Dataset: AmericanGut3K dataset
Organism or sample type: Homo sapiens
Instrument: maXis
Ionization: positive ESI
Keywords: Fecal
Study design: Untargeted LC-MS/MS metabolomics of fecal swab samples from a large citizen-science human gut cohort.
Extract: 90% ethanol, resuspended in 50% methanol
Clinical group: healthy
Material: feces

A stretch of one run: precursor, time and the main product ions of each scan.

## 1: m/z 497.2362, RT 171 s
[497.235, 100];
[495.243, 44];
[494.164, 2];
[265.098, 2];
[260.117, 2];
[360.915, 2];
[373.141, 2];
[387.045, 2];
[470.700, 2];
[226.121, 2];
[461.265, 2];
[452.036, 1];
[457.694, 1];
[426.200, 1];
[436.931, 1];
[421.015, 1];
[495.127, 1];
[384.065, 1];
[394.209, 1];
[413.895, 1];
[436.107, 1];
[120.091, 1]

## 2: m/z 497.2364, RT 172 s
[497.237, 100];
[495.243, 67];
[363.167, 3];
[437.235, 2];
[495.152, 1];
[420.254, 1]

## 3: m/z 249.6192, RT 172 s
[227.106, 100];
[161.067, 42];
[189.044, 34];
[233.073, 28];
[207.054, 28];
[205.089, 27];
[183.078, 24];
[163.027, 21];
[229.104, 13];
[89.061, 12];
[228.101, 11];
[145.015, 9];
[196.077, 9];
[131.032, 8];
[203.042, 8];
[143.001, 7];
[181.030, 6];
[206.024, 6];
[206.093, 6];
[218.096, 6];
[241.030, 6];
[139.051, 5]

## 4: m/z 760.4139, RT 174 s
[743.381, 100];
[89.063, 30];
[744.389, 22];
[133.087, 17];
[177.119, 14];
[321.045, 12];
[373.169, 10];
[745.355, 10];
[745.391, 10];
[721.951, 10];
[552.097, 10];
[96.080, 9];
[302.050, 9];
[346.172, 9];
[395.142, 9];
[711.369, 9];
[657.055, 9];
[259.102, 8];
[511.398, 8];
[523.282, 8];
[323.098, 8];
[347.142, 8]

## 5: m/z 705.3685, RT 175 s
[608.391, 100];
[613.345, 36];
[591.365, 32];
[609.388, 18];
[353.214, 12];
[134.088, 11];
[177.116, 11];
[603.943, 11];
[613.286, 10];
[221.134, 10];
[569.311, 10];
[592.349, 9];
[610.396, 9];
[142.939, 9];
[644.017, 9];
[133.085, 9];
[207.054, 9];
[610.925, 9];
[703.218, 9];
[257.137, 8];
[575.752, 8];
[175.094, 8]

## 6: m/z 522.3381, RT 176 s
[503.306, 100];
[520.333, 92];
[133.086, 41];
[89.060, 35];
[504.310, 23];
[177.112, 20];
[221.138, 7];
[522.339, 6];
[505.312, 5];
[265.165, 4];
[134.090, 4];
[459.281, 3];
[309.191, 3];
[87.045, 2];
[415.255, 2];
[353.217, 2];
[131.070, 2]

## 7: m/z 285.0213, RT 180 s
[156.011, 100];
[285.022, 70];
[92.049, 19];
[108.044, 19];
[158.010, 6];
[157.013, 5];
[133.087, 5];
[130.017, 5];
[132.012, 3];
[219.784, 2];
[120.058, 2];
[203.075, 2]

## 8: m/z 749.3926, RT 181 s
[652.412, 100];
[133.087, 53];
[653.428, 24];
[657.357, 23];
[635.394, 22];
[89.060, 18];
[177.113, 17];
[175.095, 15];
[475.128, 15];
[656.458, 14];
[729.950, 14];
[585.266, 12];
[658.379, 12];
[637.426, 11];
[705.060, 11];
[481.901, 10];
[636.393, 9];
[461.079, 9];
[283.179, 9];
[569.223, 9];
[221.142, 8];
[455.023, 8]

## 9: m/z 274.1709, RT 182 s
[89.061, 100];
[133.086, 64];
[155.101, 43];
[102.068, 36];
[124.077, 34];
[177.114, 32];
[221.141, 14];
[134.089, 13];
[274.170, 12];
[116.070, 12];
[80.058, 11];
[104.043, 10];
[181.027, 10];
[178.115, 9];
[133.027, 9];
[149.072, 8];
[254.100, 7];
[158.925, 7];
[90.063, 7];
[131.068, 7];
[182.814, 6]

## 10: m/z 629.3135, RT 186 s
[629.315, 100];
[627.322, 24];
[293.150, 2];
[423.029, 2];
[315.670, 2];
[623.280, 2];
[283.079, 1];
[191.076, 1];
[315.152, 1];
[316.155, 1];
[274.103, 1];
[405.871, 1];
[451.031, 1];
[427.215, 1];
[212.077, 1];
[373.213, 1];
[585.306, 1];
[285.170, 1];
[177.114, 1];
[612.268, 1];
[611.236, 1];
[587.120, 1]

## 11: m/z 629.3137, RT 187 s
[629.315, 100];
[627.319, 59];
[569.313, 5];
[570.317, 3]

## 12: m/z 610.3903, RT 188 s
[608.386, 100];
[591.359, 44];
[133.086, 34];
[89.060, 32];
[177.113, 13];
[592.361, 13];
[610.392, 7];
[87.044, 3];
[593.364, 3];
[221.140, 2];
[134.090, 2];
[265.165, 2]

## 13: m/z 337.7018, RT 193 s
[133.087, 100];
[89.061, 84];
[144.077, 51];
[166.089, 39];
[210.117, 38];
[329.187, 31];
[177.114, 26];
[277.097, 25];
[90.065, 16];
[254.148, 15];
[161.064, 13];
[329.687, 13];
[207.057, 11];
[196.092, 11];
[124.079, 10];
[188.107, 10];
[318.697, 10];
[131.073, 10];
[232.129, 9];
[239.150, 9];
[315.152, 9];
[151.067, 8]

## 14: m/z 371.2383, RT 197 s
[89.060, 100];
[133.086, 86];
[177.112, 57];
[221.140, 29];
[155.100, 23];
[362.222, 18];
[199.126, 15];
[102.068, 14];
[243.155, 13];
[124.082, 9];
[80.055, 8];
[265.166, 6];
[309.190, 5];
[188.103, 5];
[87.043, 5];
[178.114, 4];
[134.089, 4];
[146.095, 4];
[107.070, 4];
[362.729, 4];
[111.074, 4];
[168.108, 4]

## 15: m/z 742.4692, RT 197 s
[740.464, 100];
[133.086, 24];
[89.060, 23];
[723.438, 22];
[177.112, 10];
[742.473, 9];
[724.439, 7];
[175.097, 3];
[87.043, 3];
[725.443, 2];
[740.373, 2]

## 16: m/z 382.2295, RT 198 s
[89.060, 100];
[133.085, 78];
[166.089, 51];
[373.215, 43];
[144.078, 32];
[177.113, 27];
[188.104, 26];
[210.117, 22];
[232.129, 21];
[362.724, 15];
[221.139, 13];
[373.722, 12];
[178.115, 10];
[254.145, 9];
[134.089, 9];
[363.225, 9];
[102.067, 6];
[90.063, 5];
[155.098, 5];
[265.166, 5];
[283.171, 4];
[175.094, 4]

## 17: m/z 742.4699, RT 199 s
[740.464, 100];
[133.086, 25];
[89.060, 23];
[723.437, 21];
[177.112, 10];
[742.468, 10];
[724.441, 7];
[87.044, 4];
[134.091, 3];
[175.098, 2];
[131.070, 2]

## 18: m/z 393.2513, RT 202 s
[89.060, 100];
[133.085, 78];
[177.113, 55];
[221.138, 26];
[155.099, 24];
[199.127, 20];
[124.081, 18];
[87.045, 14];
[80.055, 12];
[102.067, 11];
[243.150, 10];
[384.234, 10];
[134.089, 8];
[265.168, 8];
[175.098, 7];
[146.095, 7];
[90.061, 6];
[111.073, 5];
[178.118, 4];
[131.070, 4];
[362.227, 4];
[340.210, 4]

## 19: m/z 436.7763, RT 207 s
[133.086, 100];
[89.060, 84];
[177.112, 40];
[221.138, 27];
[243.152, 16];
[428.260, 16];
[199.127, 14];
[80.055, 14];
[102.069, 11];
[155.099, 11];
[87.045, 9];
[134.089, 6];
[124.080, 6];
[146.093, 6];
[175.095, 6];
[265.165, 5];
[178.117, 5];
[309.190, 5];
[90.063, 5];
[353.217, 4];
[144.077, 4];
[142.093, 4]

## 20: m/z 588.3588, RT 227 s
[201.112, 100];
[588.363, 68];
[553.329, 30];
[289.168, 28];
[333.192, 26];
[245.139, 23];
[133.089, 21];
[571.334, 20];
[572.330, 17];
[177.109, 13];
[586.050, 13];
[343.163, 11];
[89.063, 11];
[131.073, 10];
[183.103, 10];
[324.213, 10];
[232.119, 8];
[494.099, 8];
[461.700, 8];
[211.122, 7];
[199.136, 7];
[435.187, 7]

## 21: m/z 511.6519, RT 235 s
[215.128, 100];
[133.085, 53];
[89.060, 51];
[177.113, 28];
[479.285, 22];
[497.294, 22];
[155.100, 17];
[221.138, 14];
[216.130, 11];
[259.155, 11];
[166.089, 11];
[243.150, 10];
[80.055, 10];
[124.081, 9];
[102.067, 8];
[303.181, 7];
[125.095, 7];
[327.202, 6];
[144.077, 6];
[210.118, 6];
[188.104, 6];
[232.132, 6]

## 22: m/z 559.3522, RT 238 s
[215.129, 100];
[541.321, 26];
[523.310, 21];
[259.153, 19];
[559.351, 15];
[216.130, 14];
[89.060, 13];
[303.182, 13];
[125.097, 9];
[133.087, 8];
[524.320, 7];
[347.208, 6];
[542.332, 4];
[177.113, 4];
[217.135, 4];
[304.182, 4];
[197.117, 4];
[241.140, 3];
[540.974, 3];
[525.331, 2];
[391.240, 2];
[221.142, 2]

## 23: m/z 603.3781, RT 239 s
[215.127, 100];
[603.379, 28];
[259.155, 19];
[585.349, 16];
[303.180, 15];
[567.339, 14];
[216.132, 12];
[133.086, 9];
[89.059, 9];
[586.346, 7];
[568.337, 6];
[347.209, 5];
[177.114, 4];
[125.096, 3];
[260.154, 3];
[241.143, 3];
[197.118, 3];
[391.234, 3];
[171.102, 2];
[587.352, 2];
[115.074, 2]

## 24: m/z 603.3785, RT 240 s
[215.128, 100];
[603.378, 43];
[585.348, 24];
[567.336, 21];
[259.154, 16];
[303.180, 15];
[216.131, 13];
[133.085, 10];
[89.060, 9];
[586.351, 9];
[347.207, 7];
[177.111, 7];
[568.353, 6];
[197.119, 4];
[125.096, 3];
[304.189, 3];
[435.253, 3];
[260.156, 3];
[241.142, 3];
[391.233, 3];
[134.090, 2];
[479.284, 2]

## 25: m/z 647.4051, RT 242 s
[215.128, 100];
[647.408, 40];
[629.375, 26];
[259.154, 19];
[133.086, 17];
[89.060, 14];
[216.132, 13];
[303.180, 11];
[611.360, 10];
[347.205, 6];
[630.382, 6];
[177.113, 5];
[125.095, 5];
[197.116, 5];
[131.070, 4];
[87.046, 4];
[221.137, 4];
[391.238, 3];
[217.133, 3];
[241.147, 3];
[613.367, 3];
[631.380, 2]

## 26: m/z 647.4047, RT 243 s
[215.128, 100];
[647.404, 34];
[629.374, 15];
[259.155, 13];
[611.366, 11];
[216.130, 11];
[133.086, 9];
[303.180, 9];
[89.061, 7];
[630.379, 5];
[177.110, 5];
[347.205, 4];
[197.118, 4];
[612.372, 4];
[304.183, 3];
[241.145, 3];
[134.088, 3];
[260.155, 3];
[329.192, 3]

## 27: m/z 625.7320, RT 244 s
[622.028, 100];
[623.031, 65];
[540.007, 18];
[133.086, 13];
[624.038, 11];
[177.111, 9];
[245.938, 9];
[215.127, 8];
[558.014, 8];
[393.971, 8];
[331.954, 8];
[89.061, 8];
[477.986, 8];
[247.931, 7];
[413.975, 6];
[455.987, 6];
[289.942, 5];
[287.945, 5];
[475.993, 5];
[309.951, 5];
[351.959, 5];
[212.916, 4]

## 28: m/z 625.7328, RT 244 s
[622.030, 100];
[623.034, 67];
[133.086, 13];
[89.059, 12];
[624.032, 12];
[540.004, 10];
[331.953, 10];
[177.112, 9];
[477.991, 8];
[393.969, 8];
[245.938, 7];
[475.993, 7];
[269.939, 6];
[287.950, 6];
[247.936, 5];
[289.942, 5];
[311.949, 5];
[558.010, 5];
[413.978, 5];
[455.988, 5];
[541.013, 4];
[267.941, 4]

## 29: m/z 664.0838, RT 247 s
[133.085, 100];
[177.113, 80];
[102.067, 39];
[199.133, 36];
[89.061, 32];
[265.165, 30];
[103.076, 27];
[221.136, 25];
[87.046, 22];
[155.097, 22];
[662.428, 20];
[188.105, 18];
[270.289, 16];
[144.077, 16];
[243.145, 16];
[660.415, 15];
[524.209, 15];
[90.064, 14];
[298.173, 14];
[317.704, 13];
[319.013, 13];
[422.913, 13]

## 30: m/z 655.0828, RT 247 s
[133.085, 100];
[177.113, 69];
[89.061, 46];
[221.138, 38];
[243.154, 27];
[80.056, 18];
[87.044, 16];
[265.165, 15];
[199.128, 14];
[649.734, 13];
[144.078, 13];
[276.154, 10];
[168.108, 9];
[90.068, 9];
[155.099, 9];
[309.195, 9];
[124.079, 8];
[305.859, 8];
[538.332, 8];
[350.231, 7];
[274.178, 7];
[363.202, 7]

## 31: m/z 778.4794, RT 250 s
[778.484, 100];
[215.128, 90];
[89.061, 32];
[216.126, 25];
[177.113, 15];
[303.179, 14];
[259.154, 10];
[743.447, 10];
[133.089, 9];
[197.118, 8];
[93.071, 8];
[391.233, 7];
[241.144, 7];
[373.213, 7];
[761.474, 6];
[347.207, 6];
[776.435, 6];
[761.429, 5];
[269.126, 5];
[776.500, 5];
[285.171, 4];
[565.304, 4]

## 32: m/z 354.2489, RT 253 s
[143.107, 100];
[337.220, 16];
[144.106, 7];
[107.085, 5];
[143.069, 4];
[120.034, 4];
[173.134, 4];
[186.031, 4];
[313.220, 4];
[331.076, 4];
[212.083, 3];
[352.144, 3];
[89.060, 3];
[233.120, 3];
[243.054, 2];
[273.147, 2]

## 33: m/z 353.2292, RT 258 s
[353.231, 100];
[109.102, 16];
[327.116, 12];
[187.021, 11];
[207.055, 10];
[107.959, 9];
[163.009, 9];
[267.092, 9];
[145.120, 8];
[101.096, 8];
[221.061, 7];
[185.021, 7];
[161.092, 7];
[235.027, 6];
[291.946, 6];
[103.043, 6];
[229.927, 6];
[127.090, 5];
[295.149, 4];
[297.059, 4]

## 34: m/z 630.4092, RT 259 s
[199.130, 100];
[89.059, 34];
[133.087, 28];
[200.139, 28];
[177.112, 19];
[87.043, 16];
[221.134, 14];
[595.361, 13];
[80.057, 13];
[155.100, 12];
[265.177, 12];
[627.312, 11];
[90.022, 10];
[465.270, 10];
[627.422, 10];
[273.168, 10];
[188.099, 9];
[286.191, 9];
[160.122, 9];
[238.167, 9];
[605.309, 9];
[443.297, 9]

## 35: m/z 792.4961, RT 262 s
[229.141, 100];
[792.490, 74];
[273.167, 34];
[361.221, 16];
[89.061, 16];
[133.087, 15];
[317.196, 14];
[321.245, 13];
[177.112, 11];
[708.478, 11];
[591.354, 9];
[789.164, 9];
[789.944, 9];
[255.218, 8];
[343.206, 8];
[195.116, 8];
[732.462, 8];
[133.176, 8];
[236.145, 8];
[403.223, 8];
[474.209, 8];
[758.472, 8]

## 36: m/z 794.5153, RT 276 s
[143.107, 100];
[794.511, 82];
[144.112, 19];
[133.085, 15];
[777.481, 15];
[131.083, 9];
[265.102, 8];
[791.323, 8];
[201.105, 7];
[457.192, 7];
[640.290, 7];
[731.305, 7];
[161.007, 6];
[377.127, 6];
[792.372, 6];
[291.209, 6];
[568.001, 6];
[715.441, 6];
[289.149, 6];
[327.197, 6];
[341.149, 6];
[617.779, 6]

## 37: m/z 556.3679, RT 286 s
[169.121, 100];
[556.374, 45];
[89.061, 29];
[133.087, 20];
[541.387, 19];
[539.336, 18];
[392.200, 15];
[117.090, 15];
[219.118, 13];
[542.404, 12];
[437.215, 12];
[324.697, 11];
[175.155, 10];
[183.088, 10];
[171.144, 10];
[144.078, 9];
[272.158, 9];
[454.545, 9];
[421.296, 9];
[124.081, 8];
[160.032, 8];
[199.126, 8]

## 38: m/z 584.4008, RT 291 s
[241.178, 100];
[225.185, 41];
[242.182, 35];
[89.061, 27];
[567.377, 25];
[265.160, 15];
[566.297, 15];
[195.123, 12];
[221.136, 12];
[403.168, 12];
[159.117, 12];
[227.170, 12];
[123.118, 12];
[175.103, 11];
[385.195, 11];
[133.064, 11];
[225.157, 10];
[569.349, 10];
[576.845, 10];
[135.114, 10];
[171.140, 10];
[525.205, 10]

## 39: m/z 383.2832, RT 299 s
[171.138, 100];
[365.254, 14];
[172.141, 14];
[366.256, 3]

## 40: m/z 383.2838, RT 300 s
[171.138, 100];
[172.141, 12];
[365.253, 10];
[366.256, 2]

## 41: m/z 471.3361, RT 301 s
[171.138, 100];
[453.305, 15];
[172.141, 10];
[89.060, 3];
[454.308, 3];
[471.334, 3];
[469.207, 3];
[133.086, 3]

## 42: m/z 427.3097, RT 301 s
[171.138, 100];
[409.279, 13];
[172.141, 12];
[410.284, 3]

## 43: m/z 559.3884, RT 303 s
[171.138, 100];
[541.358, 23];
[559.388, 15];
[172.141, 11];
[542.360, 6];
[133.086, 5];
[89.060, 4];
[177.112, 3]

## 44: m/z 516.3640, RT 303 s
[171.138, 100];
[514.358, 21];
[497.332, 17];
[172.141, 11];
[133.086, 5];
[89.060, 4];
[498.336, 4]

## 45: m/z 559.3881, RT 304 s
[171.138, 100];
[541.358, 25];
[559.388, 16];
[172.141, 11];
[542.362, 7];
[133.086, 5];
[89.060, 5];
[177.112, 3]

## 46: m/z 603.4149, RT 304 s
[171.138, 100];
[603.414, 14];
[585.385, 13];
[172.141, 10];
[133.086, 6];
[89.060, 6];
[586.386, 4];
[177.112, 2]

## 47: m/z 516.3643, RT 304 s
[171.138, 100];
[514.359, 21];
[497.332, 17];
[172.141, 11];
[133.086, 5];
[89.060, 4];
[498.335, 4]

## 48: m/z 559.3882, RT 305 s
[171.138, 100];
[541.359, 24];
[559.388, 14];
[172.141, 11];
[542.362, 6];
[133.086, 6];
[89.060, 4];
[177.112, 2]

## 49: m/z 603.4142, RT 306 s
[171.138, 100];
[603.414, 23];
[585.385, 22];
[172.142, 11];
[586.388, 7];
[133.086, 6];
[89.060, 5];
[177.112, 3]

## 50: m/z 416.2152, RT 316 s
[119.085, 100];
[135.080, 13];
[120.090, 11];
[87.046, 4];
[133.065, 3];
[147.068, 3];
[129.058, 2]

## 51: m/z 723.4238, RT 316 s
[411.250, 100];
[412.255, 29];
[413.273, 12];
[721.432, 10];
[355.264, 7];
[372.262, 5];
[390.272, 5];
[326.252, 5];
[325.249, 5];
[149.130, 4];
[445.231, 4];
[645.324, 4];
[213.166, 4];
[373.268, 3];
[119.084, 3];
[647.371, 3];
[408.294, 3];
[199.151, 3];
[437.196, 3];
[303.228, 3];
[391.279, 2];
[526.330, 2]

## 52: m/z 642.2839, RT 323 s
[639.297, 100];
[199.146, 72];
[581.260, 72];
[521.241, 59];
[323.256, 47];
[640.301, 42];
[461.207, 36];
[330.218, 32];
[259.166, 30];
[143.088, 29];
[640.464, 25];
[129.065, 24];
[459.233, 22];
[605.431, 22];
[580.282, 22];
[582.255, 20];
[200.153, 19];
[335.170, 19];
[324.255, 18];
[169.092, 17];
[131.087, 17];
[172.128, 16]

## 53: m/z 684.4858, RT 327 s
[357.148, 100];
[323.256, 80];
[684.493, 42];
[371.163, 35];
[335.164, 33];
[353.178, 24];
[682.480, 18];
[336.167, 18];
[133.089, 14];
[358.151, 14];
[649.456, 14];
[199.113, 13];
[339.258, 13];
[191.088, 11];
[177.113, 11];
[655.070, 10];
[631.438, 9];
[171.140, 9];
[173.131, 9];
[354.232, 9];
[185.154, 8];
[81.068, 8]

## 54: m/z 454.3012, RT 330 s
[171.138, 100];
[454.298, 23];
[172.141, 11];
[409.278, 4];
[410.280, 3];
[282.281, 2];
[333.195, 2];
[406.165, 2]

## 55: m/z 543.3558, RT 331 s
[171.138, 100];
[543.356, 16];
[172.143, 10];
[89.059, 5];
[133.084, 4];
[497.348, 3];
[127.115, 2];
[166.102, 2];
[177.109, 2];
[498.338, 2]

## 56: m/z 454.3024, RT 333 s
[171.139, 100];
[454.304, 30];
[172.142, 11];
[409.280, 7];
[89.060, 3];
[278.253, 3];
[121.063, 3];
[233.029, 3];
[125.063, 3];
[447.197, 3];
[452.219, 3];
[405.170, 3];
[447.162, 3];
[119.085, 3];
[419.189, 3];
[199.167, 2];
[224.231, 2];
[322.934, 2];
[405.693, 2];
[451.259, 2];
[406.168, 2];
[313.242, 2]

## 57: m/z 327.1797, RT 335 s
[327.178, 100];
[159.014, 15];
[85.103, 15];
[185.152, 13];
[203.089, 12];
[207.173, 11];
[283.226, 11];
[179.112, 11];
[183.051, 11];
[208.023, 11];
[293.221, 10];
[78.004, 9];
[127.071, 9];
[134.116, 9];
[172.014, 9];
[125.092, 9];
[166.125, 9];
[91.054, 8];
[109.101, 8];
[263.089, 8];
[149.132, 8];
[93.061, 7]

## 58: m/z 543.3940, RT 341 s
[199.170, 100];
[525.364, 14];
[200.173, 12];
[543.393, 8];
[133.086, 4];
[526.365, 4];
[89.060, 3]

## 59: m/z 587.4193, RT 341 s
[199.170, 100];
[569.389, 15];
[587.420, 12];
[200.173, 11];
[133.086, 5];
[570.393, 5];
[89.060, 4]

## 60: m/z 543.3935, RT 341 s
[199.170, 100];
[525.364, 16];
[200.173, 12];
[543.393, 8];
[526.366, 5];
[133.086, 4];
[89.060, 4];
[177.113, 2]
